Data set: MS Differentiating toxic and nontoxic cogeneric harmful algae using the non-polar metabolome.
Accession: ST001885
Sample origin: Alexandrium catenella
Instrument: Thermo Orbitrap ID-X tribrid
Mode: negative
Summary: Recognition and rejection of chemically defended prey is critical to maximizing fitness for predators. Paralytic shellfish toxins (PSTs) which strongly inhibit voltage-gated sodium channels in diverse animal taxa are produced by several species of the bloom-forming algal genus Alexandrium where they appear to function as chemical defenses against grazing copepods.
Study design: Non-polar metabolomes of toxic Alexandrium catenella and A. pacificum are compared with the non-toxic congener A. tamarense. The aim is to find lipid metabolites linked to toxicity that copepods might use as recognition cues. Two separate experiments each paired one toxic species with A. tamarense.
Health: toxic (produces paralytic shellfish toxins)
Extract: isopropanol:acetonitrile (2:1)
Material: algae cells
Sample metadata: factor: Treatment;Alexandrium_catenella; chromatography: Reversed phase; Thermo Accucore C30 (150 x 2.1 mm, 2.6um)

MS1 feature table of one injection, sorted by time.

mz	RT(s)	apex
515.016	187	8.3e4
401.005	187	6.9e4
471.400	187	1.9e5
1045.591	187	1.4e5
750.514	187	1.3e5
644.474	187	1.0e5
848.502	187	1.0e5
461.307	187	1.0e5
1587.061	187	8.1e4
834.607	187	7.7e4
1708.172	187	7.3e4
944.572	188	1.3e5
846.504	188	1.2e5
836.515	188	1.2e5
833.490	188	1.1e5
973.511	188	1.0e5
970.527	188	7.5e4
1253.773	189	2.5e5
788.486	189	2.0e5
877.512	189	8.7e4
708.542	189	7.5e4
569.022	189	7.5e4
538.376	189	7.2e4
593.406	189	3.6e5
853.511	189	2.8e5
690.467	189	2.5e5
1609.998	189	1.9e5
847.497	189	1.1e5
741.471	189	9.3e4
159.975	189	7.8e4
1055.595	190	3.1e5
789.495	190	2.9e5
1559.981	190	2.9e5
696.542	190	2.8e5
639.382	190	2.4e5
940.533	190	2.0e5
881.470	190	1.9e5
541.370	190	1.5e5
455.354	190	1.4e5
1413.695	190	1.3e5
156.066	190	9.5e4
1595.054	190	8.9e4
351.008	190	7.9e4
1262.913	190	7.8e4
666.401	190	7.4e4
268.986	190	7.0e4
879.503	190	2.8e5
673.468	190	2.7e5
680.510	190	2.7e5
769.464	190	1.6e5
603.405	190	1.5e5
663.447	190	1.5e5
985.519	190	1.4e5
861.548	190	1.2e5
593.515	190	9.9e4
741.495	190	7.3e4
831.455	191	3.7e5
299.099	191	2.8e5
863.499	191	2.7e5
293.176	191	2.2e5
950.529	191	2.2e5
955.564	191	2.1e5
231.932	191	2.0e5
711.505	191	1.7e5
485.433	191	1.5e5
1117.618	191	1.3e5
1009.588	191	1.2e5
1527.943	191	1.2e5
1082.547	191	1.1e5
686.477	191	8.7e4
665.463	191	8.1e4
1143.633	191	3.9e5
635.464	191	2.3e5
887.532	191	2.2e5
807.482	191	1.9e5
1212.917	191	1.8e5
666.495	191	1.7e5
1030.566	191	1.3e5
577.483	191	1.3e5
345.104	191	1.2e5
473.004	191	9.7e4
353.004	191	8.5e4
662.500	191	8.1e4
650.500	191	8.1e4
732.460	191	7.5e4
370.994	191	6.9e4
574.450	192	2.8e5
885.499	192	2.7e5
381.018	192	9.4e4
481.013	192	8.4e4
761.406	192	8.0e4
1412.904	192	7.8e4
529.031	192	7.3e4
877.216	192	2.8e5
1635.064	192	2.2e5
1689.109	192	1.6e5
1521.008	192	1.4e5
465.018	192	8.2e4
209.004	192	7.1e4
856.572	194	8.3e4
